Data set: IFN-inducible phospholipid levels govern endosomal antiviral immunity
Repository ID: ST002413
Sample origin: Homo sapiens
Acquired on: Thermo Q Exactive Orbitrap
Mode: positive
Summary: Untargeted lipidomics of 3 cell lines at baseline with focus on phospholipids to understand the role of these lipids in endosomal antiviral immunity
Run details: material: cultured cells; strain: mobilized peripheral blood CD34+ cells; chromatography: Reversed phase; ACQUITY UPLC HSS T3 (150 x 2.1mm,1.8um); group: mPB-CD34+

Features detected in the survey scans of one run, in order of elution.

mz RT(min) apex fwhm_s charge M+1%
1228.991 1.03 7.9e5 4 - -
590.939 1.03 7.7e5 5 - -
968.965 1.03 7.0e5 4 - -
741.985 1.03 6.7e5 4 - -
748.953 1.03 6.0e5 4 - -
662.956 1.03 5.8e5 3 - -
913.501 1.03 5.6e5 4 - -
864.988 1.03 5.5e5 4 - -
674.977 1.03 5.5e5 4 - -
1148.986 1.03 5.4e5 4 - -
1050.969 1.03 5.4e5 4 - -
970.961 1.03 5.3e5 3 - -
704.957 1.03 5.3e5 3 - -
186.986 1.03 5.1e5 7 - -
592.934 1.03 5.1e5 4 - -
819.476 1.03 5.1e5 3 - -
502.943 1.03 4.9e5 5 - -
268.876 1.03 4.8e5 5 - -
830.956 1.03 4.4e5 4 - -
738.472 1.03 4.3e5 3 - -
770.964 1.03 4.1e5 4 - -
268.974 1.03 2.9e5 6 - -
254.982 1.04 1.0e7 9 1 7
707.992 1.04 2.0e6 4 2 47
871.998 1.04 1.6e6 4 - -
1253.035 1.04 1.4e6 4 - -
913.001 1.04 1.3e6 4 - -
172.980 1.04 1.3e6 9 - -
584.947 1.04 1.1e6 5 1 35
954.001 1.04 9.8e5 4 - -
884.522 1.04 9.0e5 3 - -
843.521 1.04 8.4e5 3 - -
797.982 1.04 8.3e5 4 - -
790.496 1.04 7.8e5 4 - -
756.981 1.04 7.8e5 5 - -
761.517 1.04 7.4e5 4 - -
672.943 1.04 7.4e5 4 - -
836.946 1.04 7.3e5 4 - -
687.000 1.04 7.1e5 3 - -
715.980 1.04 6.8e5 4 - -
872.499 1.04 6.7e5 4 - -
228.022 1.04 6.4e5 7 - -
707.951 1.04 5.9e5 4 - -
946.993 1.04 4.7e5 3 - -
839.984 1.04 4.5e5 3 - -
782.986 1.04 4.3e5 3 - -
987.996 1.04 3.9e5 3 - -
659.984 1.04 3.9e5 3 - -
1130.032 1.04 3.7e5 5 - -
798.483 1.04 3.5e5 4 - -
1417.041 1.04 3.1e5 3 - -
268.998 1.06 2.9e8 7 1 7
433.004 1.06 1.5e8 7 1 11
515.007 1.06 1.3e8 6 1 13
186.995 1.06 8.7e7 9 1 4
597.010 1.06 7.9e7 6 1 16
351.001 1.06 7.1e7 7 1 9
679.013 1.06 5.7e7 6 1 17
761.016 1.06 4.0e7 6 1 19
843.019 1.06 2.9e7 6 1 22
448.978 1.06 2.1e7 6 1 12
530.981 1.06 1.9e7 6 1 12
925.022 1.06 1.6e7 5 1 24
1007.025 1.06 1.2e7 4 1 28
612.984 1.06 1.0e7 6 1 15
500.992 1.06 1.0e7 6 1 12
694.987 1.06 8.3e6 6 1 18
418.988 1.06 8.1e6 7 1 10
582.995 1.06 7.1e6 6 1 14
664.997 1.06 6.5e6 6 1 16
776.990 1.06 6.1e6 6 1 16
1089.028 1.06 5.1e6 4 1 33
747.000 1.06 4.7e6 6 1 20
858.992 1.06 4.6e6 6 1 19
146.019 1.06 4.2e6 9 - -
829.003 1.06 3.9e6 6 1 19
940.996 1.06 3.0e6 6 - -
911.006 1.06 2.7e6 6 - -
1171.032 1.06 2.5e6 4 1 30
336.985 1.06 2.4e6 9 - -
802.017 1.06 2.2e6 4 2 49
720.014 1.06 2.2e6 4 - -
1022.999 1.06 1.8e6 6 - -
884.020 1.06 1.8e6 4 - -
637.970 1.06 1.5e6 6 2 41
1075.013 1.06 1.1e6 6 - -
638.011 1.06 1.1e6 6 - -
966.023 1.06 1.0e6 3 - -
1105.002 1.06 1.0e6 5 - -
892.007 1.06 9.8e5 3 - -
231.610 1.06 9.8e5 7 - -
604.956 1.06 9.7e5 6 - -
851.006 1.06 9.0e5 3 - -
769.003 1.06 9.0e5 4 - -
473.964 1.06 8.9e5 5 - -
933.008 1.06 8.8e5 3 - -
719.973 1.06 8.7e5 6 - -
795.007 1.06 8.5e5 6 - -
728.001 1.06 8.3e5 3 - -
836.009 1.06 8.3e5 3 - -
720.515 1.06 8.3e5 3 - -
762.973 1.06 7.7e5 5 - -
679.515 1.06 7.5e5 4 - -
801.976 1.06 6.8e5 5 - -
1048.029 1.06 6.5e5 3 2 68
959.015 1.06 6.3e5 5 2 62
754.008 1.06 6.2e5 6 - -
127.693 1.06 6.0e5 7 - -
1077.010 1.06 5.8e5 3 - -
1187.007 1.06 5.8e5 5 - -
966.526 1.06 5.8e5 3 - -
877.009 1.06 5.8e5 5 - -
974.011 1.06 5.3e5 3 2 72
727.962 1.06 5.3e5 5 - -
879.985 1.06 5.2e5 4 - -
823.988 1.06 5.2e5 4 - -
918.014 1.06 5.0e5 5 - -
810.506 1.06 4.9e5 3 - -
1335.038 1.06 4.9e5 3 - -
883.978 1.06 4.7e5 5 - -
700.983 1.06 4.7e5 5 - -
961.989 1.06 4.6e5 3 - -
918.949 1.06 4.5e5 3 - -
645.998 1.06 4.3e5 3 - -
515.467 1.06 3.7e5 6 - -
795.512 1.06 3.7e5 3 - -
892.507 1.06 3.6e5 3 - -
933.510 1.06 3.6e5 3 - -
1056.017 1.06 3.0e5 3 - -
568.980 1.06 2.8e5 7 - -
284.972 1.06 2.9e7 7 1 6
366.975 1.06 1.2e7 6 1 8
993.009 1.06 2.2e6 6 1 24
555.967 1.06 2.2e6 6 - -
464.952 1.06 2.0e6 5 - -
546.955 1.06 1.7e6 6 - -
516.966 1.06 1.4e6 7 - -
434.962 1.06 1.2e6 7 - -
598.968 1.06 1.1e6 7 - -
810.004 1.06 1.0e6 3 - -
628.958 1.06 9.3e5 5 - -
680.972 1.06 8.7e5 5 - -
925.524 1.06 7.5e5 3 - -
710.961 1.06 7.1e5 5 - -
645.956 1.06 7.0e5 5 - -
563.954 1.06 6.6e5 5 - -
597.470 1.06 6.4e5 5 - -
548.957 1.06 6.1e5 6 - -
792.964 1.06 6.0e5 5 - -
844.977 1.06 5.9e5 5 - -
1157.016 1.06 5.8e5 5 - -
556.469 1.06 5.7e5 5 - -
874.966 1.06 5.2e5 4 - -
1007.527 1.06 4.5e5 3 - -
1269.006 1.06 4.4e5 3 - -
1239.020 1.06 3.9e5 3 - -
720.995 1.06 3.3e5 4 - -
1008.983 1.06 3.2e5 3 - -
956.969 1.06 2.9e5 4 - -
942.998 1.06 2.8e5 3 - -
302.944 1.06 2.7e5 3 - -
202.969 1.08 6.6e6 7 1 5
596.928 1.08 2.9e6 7 1 12
300.946 1.08 1.6e6 6 - -
382.949 1.08 9.4e5 6 - -
656.945 1.08 6.6e5 5 - -
686.958 1.08 6.0e5 5 - -
218.943 1.08 5.6e5 6 - -
784.978 1.08 5.5e5 6 - -
187.004 1.08 5.4e5 9 - -
522.953 1.08 5.4e5 5 - -
136.940 1.08 5.4e5 6 - -
694.905 1.08 4.8e5 6 - -
612.901 1.08 4.5e5 6 - -
768.962 1.08 4.5e5 5 - -
448.895 1.08 3.6e5 6 - -
776.909 1.08 3.4e5 6 - -
486.976 1.08 3.1e5 6 - -
940.913 1.08 2.4e5 3 - -
350.918 1.09 6.1e6 10 1 6
492.942 1.09 3.2e6 8 1 10
574.944 1.09 2.4e6 7 - -
432.921 1.09 2.3e6 8 - -
410.939 1.09 1.2e6 7 - -
270.956 1.09 1.1e6 7 - -
186.987 1.09 5.0e5 7 - -
508.916 1.09 4.9e5 6 - -
630.962 1.09 4.7e5 6 - -
352.960 1.09 4.0e5 7 - -
802.995 1.09 3.7e5 3 - -
589.962 1.09 3.1e5 6 - -
530.898 1.09 3.0e5 5 - -
426.914 1.09 2.7e5 5 - -
814.988 1.09 2.6e5 5 - -
896.990 1.09 2.6e5 5 - -
187.006 1.09 2.6e5 4 - -
526.988 1.09 2.6e5 3 - -
638.949 1.09 2.5e5 3 - -
187.066 1.09 1.7e5 3 - -
268.915 1.11 5.4e6 10 - -
